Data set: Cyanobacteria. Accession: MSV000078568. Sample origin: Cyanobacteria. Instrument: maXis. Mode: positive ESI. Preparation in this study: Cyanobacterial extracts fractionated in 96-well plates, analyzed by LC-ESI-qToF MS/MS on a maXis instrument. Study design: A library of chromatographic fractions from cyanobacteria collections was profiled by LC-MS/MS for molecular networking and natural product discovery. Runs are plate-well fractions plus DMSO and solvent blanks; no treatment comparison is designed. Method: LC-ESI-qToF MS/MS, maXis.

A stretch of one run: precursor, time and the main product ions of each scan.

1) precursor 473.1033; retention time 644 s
105.070=6
115.961=8
116.052=9
117.061=5
172.117=11
184.893=5
226.949=13
268.963=5
269.018=6
286.030=6
288.025=5
291.831=7
320.883=5
339.092=5
339.264=6
359.863=4
362.923=5
372.776=6
381.130=4
439.269=5
470.175=5
470.404=5
470.689=5
470.758=4
471.105=100
471.233=6
471.329=30
473.105=33

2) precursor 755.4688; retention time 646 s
226.952=4
655.319=3
694.349=4
695.347=7
696.343=5
709.374=3
710.380=46
711.378=100
712.377=59
713.380=19
714.377=6
752.412=3
753.407=4

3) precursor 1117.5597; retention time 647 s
116.051=9
128.143=8
174.934=8
226.949=13
239.962=8
263.132=7
270.014=8
286.025=8
288.028=8
329.236=10
351.223=8
362.934=9
471.102=100
471.206=8
472.108=38
473.099=77
474.103=15
475.103=8
502.938=9
556.098=9
566.898=9
695.552=8
708.959=8
1008.771=8
1015.185=9
1075.696=8
1087.872=9
1117.567=8

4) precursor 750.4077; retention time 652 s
709.381=100
710.384=37
711.382=42
712.385=15

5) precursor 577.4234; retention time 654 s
226.949=4
517.402=100
518.406=38
519.413=10
577.424=21

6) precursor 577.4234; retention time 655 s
517.403=100
518.406=36
519.411=7
577.423=24

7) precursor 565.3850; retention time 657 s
158.963=16
226.952=100
228.974=6
253.165=6
269.966=8
277.228=7
285.814=6
294.939=26
357.139=7
361.901=7
362.926=67
363.927=18
426.286=6
430.915=43
431.909=11
444.365=6
481.271=6
498.907=6
503.354=15
505.366=80
506.368=39
509.091=7
532.356=6
548.566=8
562.361=17
563.381=23
563.437=9
565.387=63

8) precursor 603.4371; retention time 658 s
145.097=9
156.088=11
158.962=8
163.024=8
183.111=9
184.134=12
184.896=9
226.952=10
228.134=10
239.180=8
263.178=10
275.166=16
302.847=8
315.191=13
329.233=10
334.960=8
361.186=9
363.922=9
430.913=9
438.511=9
539.447=8
541.483=12
543.418=100
544.419=27
575.433=8
588.637=8
589.628=9
601.420=14

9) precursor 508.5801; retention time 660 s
151.111=3
158.959=2
175.076=3
226.950=3
242.284=4
252.191=3
256.264=5
256.301=4
256.916=2
261.869=3
271.319=3
284.298=3
294.940=3
306.890=4
333.360=4
371.157=3
439.149=3
441.305=4
453.792=3
457.684=3
469.789=3
480.185=3
492.542=2
505.344=4
506.529=5
506.562=5
508.581=100

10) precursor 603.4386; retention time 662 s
543.419=100
544.422=39
545.423=6
603.440=25

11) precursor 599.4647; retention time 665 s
226.953=8
239.182=6
315.188=3
362.926=5
430.911=4
543.416=100
543.693=3
544.418=13
596.597=3
599.469=3

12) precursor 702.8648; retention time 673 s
149.097=15
158.963=35
172.207=9
184.885=8
224.893=11
226.952=100
227.964=9
228.224=8
229.209=8
245.120=7
289.097=16
294.932=13
345.157=14
346.162=7
362.929=21
381.235=7
401.276=10
417.199=8
418.799=8
429.402=8
430.914=50
431.913=25
432.931=10
449.296=8
455.345=8
498.899=25
566.888=17
683.549=8

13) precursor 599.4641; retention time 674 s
149.092=10
158.965=25
159.971=12
162.907=9
207.209=11
226.952=47
239.185=20
252.172=13
274.148=9
275.160=18
283.262=10
312.322=11
343.224=13
345.241=12
362.932=30
363.928=11
438.494=9
465.368=10
474.800=10
498.286=12
543.418=99
544.421=30
566.885=13
574.999=10
596.437=10
596.613=19
597.607=12
599.465=100

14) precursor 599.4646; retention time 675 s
130.161=4
153.089=3
158.124=4
158.962=12
226.950=34
234.159=8
254.284=7
269.273=3
294.939=8
315.201=4
326.885=5
341.361=5
343.223=5
345.246=6
346.229=4
362.929=16
430.916=8
543.414=100
544.418=10
550.692=4
558.021=4
565.342=4
566.880=5
596.430=8
596.595=6
597.447=4
597.613=5
599.465=62

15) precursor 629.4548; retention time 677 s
131.085=4
218.135=4
226.950=8
226.981=4
227.963=4
288.914=5
340.351=4
352.231=24
362.926=6
430.913=6
437.307=4
457.309=4
476.806=4
498.910=5
566.887=5
569.435=100
570.439=35
571.074=4
571.446=13
572.447=4
598.925=4
608.770=4
625.484=12
625.634=6
626.488=10
626.541=6
627.491=7
629.457=78

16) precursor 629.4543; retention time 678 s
107.968=3
155.086=4
166.083=4
219.096=4
222.972=4
226.951=12
242.935=4
312.294=5
326.878=4
327.230=4
343.224=6
352.231=17
353.237=5
354.229=4
354.991=4
355.801=3
373.276=4
569.434=100
570.438=42
571.442=15
572.418=4
574.379=4
598.886=4
625.639=5
626.489=10
627.399=4
627.479=9
629.454=50

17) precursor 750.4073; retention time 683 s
693.354=10
709.381=100
710.382=48
711.380=50
712.383=19
713.381=4

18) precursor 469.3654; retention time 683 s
116.055=11
128.144=4
134.098=5
172.114=10
203.073=4
210.018=5
216.927=4
267.268=4
330.871=4
411.818=4
433.283=5
466.533=7
466.824=6
467.302=5
467.532=15
469.362=100

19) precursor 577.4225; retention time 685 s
226.952=5
237.152=4
430.913=3
469.364=9
492.551=3
517.302=4
517.399=100
518.404=37
519.410=18
574.411=5
574.566=6
575.455=4
575.504=5
575.560=3
577.420=23

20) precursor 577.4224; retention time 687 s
226.951=6
232.129=4
256.271=4
267.965=3
269.179=3
303.263=4
371.157=5
493.560=3
515.398=3
517.401=100
518.406=40
519.407=10
574.405=4
575.399=8
577.422=28

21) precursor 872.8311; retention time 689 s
158.967=9
193.082=10
207.121=8
226.951=100
227.961=9
349.265=7
362.927=11
419.871=8
421.112=8
430.914=21
494.564=15
566.892=19
593.270=8
603.451=10
623.313=8
634.875=29
644.433=8
702.858=25
734.811=9
750.900=8
770.870=11
771.337=12
772.526=9
802.770=7
831.530=8
832.277=11
838.829=8
869.713=15

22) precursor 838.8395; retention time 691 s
147.009=10
158.966=23
178.094=8
226.952=100
228.956=7
287.195=7
291.196=7
294.937=9
295.084=7
315.904=7
362.929=36
363.930=9
401.257=8
404.920=8
420.826=8
430.910=20
471.441=7
491.349=8
498.891=9
530.838=7
566.886=35
582.776=7
634.874=17
702.855=13
733.975=8
770.843=9
772.376=8
838.833=9

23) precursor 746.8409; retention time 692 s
226.953=4
709.381=100
710.386=37
711.380=12
746.841=5

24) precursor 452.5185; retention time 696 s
114.130=4
158.972=2
187.037=18
188.042=2
188.103=3
200.861=3
226.960=4
228.266=3
228.946=3
259.023=2
259.760=3
268.966=3
323.176=3
361.447=3
362.936=3
381.299=2
413.274=4
414.731=3
429.286=3
450.346=2
450.435=3
450.498=3
452.519=100

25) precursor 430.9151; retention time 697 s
137.088=3
158.966=9
165.090=13
177.102=4
182.904=3
187.154=3
205.080=3
205.120=3
226.952=100
227.956=5
228.955=7
252.872=3
294.940=3
295.949=3
360.305=3
362.931=4
428.297=3
429.313=4
429.372=20

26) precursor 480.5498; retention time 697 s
228.233=6
228.266=7
230.249=6
242.277=7
276.933=8
284.291=6
411.107=6
438.423=7
439.124=5
441.139=5
441.295=7
478.527=7
480.550=100

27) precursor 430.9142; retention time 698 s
158.964=15
158.988=3
166.098=5
175.110=5
226.951=100
227.092=3
227.954=7
294.984=3
362.931=3
428.307=5
429.370=15

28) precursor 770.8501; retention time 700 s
126.068=7
158.962=27
172.123=7
226.951=100
294.935=7
296.942=7
301.178=7
362.926=20
367.113=6
373.252=6
373.890=6
418.004=9
430.910=19
462.862=7
473.074=13
493.034=8
494.573=7
498.902=16
499.919=9
542.562=6
566.893=16
568.881=10
634.881=21
700.680=7
702.861=14
729.585=6
767.497=10
770.845=10

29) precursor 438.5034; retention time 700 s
135.119=6
242.249=5
244.012=6
283.312=7
284.307=6
288.234=7
301.167=5
371.168=9
436.366=6
438.502=100

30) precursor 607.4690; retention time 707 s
98.094=3
135.117=3
158.964=4
200.952=6
226.956=5
227.960=4
243.245=4
270.316=4
282.316=7
355.216=3
369.158=3
377.248=5
403.237=3
430.914=6
437.229=4
448.314=4
539.037=4
539.342=3
541.818=3
547.456=4
548.454=4
559.128=4
570.318=3
570.736=3
577.384=5
604.706=3
605.444=14
607.471=100

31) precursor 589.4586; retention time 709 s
158.967=5
184.895=5
211.116=4
226.955=6
230.926=5
252.877=7
268.301=4
294.940=4
320.857=5
329.241=5
360.887=4
388.949=4
397.292=4
452.813=4
456.693=4
473.093=4
534.633=4
549.726=6
554.370=5
554.525=4
566.863=4
572.582=4
586.491=5
587.396=4
587.501=4
587.540=11
587.608=6
589.459=100

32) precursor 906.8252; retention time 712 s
116.056=7
158.962=25
160.975=7
226.951=100
294.939=13
327.887=6
348.275=7
362.928=40
430.914=12
431.929=10
443.865=7
494.573=7
498.899=10
531.020=8
556.846=7
566.896=11
567.907=7
589.753=11
634.875=19
665.401=7
702.865=23
704.342=8
770.846=19
790.680=7
815.406=7
838.833=11
903.554=8
904.568=11

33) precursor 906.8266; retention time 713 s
122.091=6
158.967=12
226.950=100
249.150=7
256.259=6
311.297=8
339.045=6
352.796=6
362.931=14
382.289=7
383.231=8
410.902=6
430.446=7
431.078=7
445.318=6
472.915=6
494.559=15
498.899=8
566.888=9
573.187=7
611.522=7
634.870=23
635.880=11
661.326=8
686.800=7
702.857=24
770.838=11
772.873=6

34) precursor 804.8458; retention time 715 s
100.113=8
146.119=100
147.122=8
158.966=7
167.036=6
226.952=57
227.958=8
343.941=8
362.924=24
396.907=8
422.911=8
430.909=16
437.304=6
446.893=8
498.902=27
500.942=6
508.185=9
530.825=7
533.400=7
566.893=23
567.901=6
626.826=6
634.888=11
642.172=7
685.482=8
702.876=8
768.366=6
801.596=7

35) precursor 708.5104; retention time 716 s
213.124=10
216.927=8
226.952=18
252.881=9
347.181=10
362.922=14
372.173=9
397.256=10
411.677=9
432.917=10
439.202=41
440.211=11
495.266=75
496.274=14
497.277=8
504.069=10
551.330=65
552.338=48
575.109=10
607.389=18
663.450=69
664.458=29
670.986=8
687.475=9
705.465=12
706.125=10
706.474=10
708.514=100

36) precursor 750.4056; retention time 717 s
189.014=8
226.955=16
243.939=8
256.964=7
263.116=6
362.930=10
363.865=7
447.910=8
471.104=6
580.290=7
663.463=7
670.175=9
673.347=7
685.436=100
686.438=28
687.453=7
693.341=8
703.778=7
707.383=7
709.381=73
710.386=28
711.376=48
712.380=26
713.385=11
714.387=9
726.450=7
746.847=15
747.856=14

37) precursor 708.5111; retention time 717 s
109.100=6
158.986=8
175.118=7
226.952=7
228.227=7
294.926=8
327.069=9
364.920=7
383.147=12
431.490=9
439.200=28
440.202=9
495.266=100
496.267=43
497.274=10
507.349=7
551.326=57
552.336=11
553.332=7
607.453=7
608.392=14
609.418=7
663.456=80
664.460=34
665.459=7
687.468=8
705.486=8
708.510=66

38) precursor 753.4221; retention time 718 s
158.961=5
226.952=8
270.292=3
277.181=3
311.935=4
329.247=3
441.277=3
487.868=4
488.800=3
549.109=3
644.547=3
685.434=100
686.437=38
687.440=13
693.512=4
696.330=4
707.874=4
709.375=17
710.383=18
711.377=20
712.376=19
726.457=4
749.655=5
750.499=4
751.513=6
751.566=8
753.430=14

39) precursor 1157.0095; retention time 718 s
226.951=15
324.913=3
362.927=8
491.422=3
491.519=3
494.563=100
495.568=42
496.573=10
497.568=4
498.904=7
685.430=4
818.568=3
1157.007=11

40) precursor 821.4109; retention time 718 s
143.128=7
156.139=7
158.099=5
158.963=6
160.130=5
161.109=8
163.119=11
164.144=5
226.950=16
249.750=6
264.130=5
338.059=5
351.249=5
357.164=6
362.922=5
477.309=6
488.827=5
532.539=6
587.998=5
593.800=5
685.318=5
685.433=100
686.436=55
687.434=15
688.477=5
753.411=8
817.526=5
819.411=5

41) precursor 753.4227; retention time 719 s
226.952=7
685.436=100
685.571=3
686.438=48
687.442=19
688.450=4
709.383=17
710.380=6
711.383=13
712.375=10
726.465=4
753.424=19

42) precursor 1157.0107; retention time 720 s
158.964=5
226.952=16
316.272=3
327.884=3
336.918=4
357.165=3
362.931=8
368.397=4
374.022=3
405.838=3
430.913=4
446.903=3
490.695=3
492.801=3
494.566=100
494.786=3
495.566=31
496.577=9
498.592=4
498.895=11
551.337=4
634.891=3
663.461=4
686.428=7
702.883=3
772.852=3
1125.715=3
1157.010=8

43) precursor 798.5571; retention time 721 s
121.057=8
130.166=10
133.078=9
136.112=100
137.110=33
138.088=9
138.106=8
158.962=13
216.912=7
226.947=27
294.926=12
352.901=8
362.928=11
430.907=13
466.320=10
494.572=8
498.897=14
499.908=8
525.486=9
530.837=7
566.888=16
634.872=7
661.556=7
681.516=8
685.436=34
686.367=9
686.437=8
796.615=12

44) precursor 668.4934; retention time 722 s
121.101=13
150.068=13
158.966=42
181.086=14
226.950=93
242.922=13
283.271=14
285.268=13
294.939=31
339.356=15
362.928=26
411.261=25
430.911=36
439.204=12
440.210=21
464.516=15
496.268=15
498.902=12
556.554=15
584.900=13
599.898=16
602.533=13
607.456=19
608.421=14
664.479=17
665.410=12
665.457=33
668.497=100

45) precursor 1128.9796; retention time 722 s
117.010=8
132.973=8
158.962=7
162.945=8
226.951=24
310.907=10
327.883=7
362.929=9
430.925=12
462.853=8
463.854=11
466.533=100
467.534=30
468.432=10
469.191=7
472.480=7
517.422=8
530.305=8
547.827=8
551.322=11
825.730=8
954.298=9
964.832=9
1041.860=10
1043.788=10
1062.564=9
1066.246=9
1092.789=8

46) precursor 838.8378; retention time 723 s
124.078=7
158.962=13
173.080=10
175.122=6
177.135=6
178.139=8
182.194=7
226.951=100
293.229=6
362.924=36
430.915=24
430.970=7
431.919=6
459.238=6
466.524=6
498.898=10
510.344=9
566.889=32
567.884=8
569.893=6
634.875=21
635.884=10
636.393=6
685.444=10
702.860=43
770.850=25
772.839=8
835.618=8

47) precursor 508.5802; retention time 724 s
167.110=5
226.953=16
254.274=5
256.306=5
257.300=5
268.297=5
304.046=4
310.903=4
352.798=4
362.930=5
371.158=7
391.874=5
430.911=5
440.150=5
441.142=5
453.803=5
471.086=5
471.141=5
505.312=5
505.389=4
505.517=4
506.529=12
506.562=11
508.576=100

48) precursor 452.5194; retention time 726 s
144.934=6
155.179=5
187.045=5
222.986=5
226.952=7
242.280=7
249.912=6
256.297=5
259.035=4
268.855=4
300.323=5
318.864=5
352.799=5
354.375=7
362.927=5
382.265=5
384.986=5
385.904=4
449.198=5
449.249=5
450.097=4
450.202=3
452.517=100

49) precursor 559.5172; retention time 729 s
90.991=4
158.969=6
219.025=7
226.953=8
283.330=5
319.157=5
353.906=4
354.897=5
390.970=5
393.244=4
516.521=6
521.771=4
527.775=4
556.509=4
557.594=4
559.519=100

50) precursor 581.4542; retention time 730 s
135.048=2
147.087=2
175.949=2
209.159=3
226.950=4
254.282=3
255.288=3
256.263=4
270.316=3
282.319=2
285.161=2
306.903=2
325.176=2
353.244=4
354.250=2
445.457=3
446.876=2
467.513=2
492.555=2
512.384=2
516.537=2
519.572=2
521.424=3
522.445=3
536.578=2
562.587=2
578.626=3
581.453=100

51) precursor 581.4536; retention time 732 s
158.963=5
226.952=6
243.935=3
255.285=4
283.321=7
294.937=4
299.192=4
338.337=3
430.917=3
480.513=3
492.552=5
493.553=3
493.853=4
494.557=3
510.736=4
512.384=3
521.431=3
537.588=3
544.543=3
577.144=3
577.245=3
578.367=3
578.593=3
578.651=3
579.374=4
579.485=3
579.868=3
581.454=100
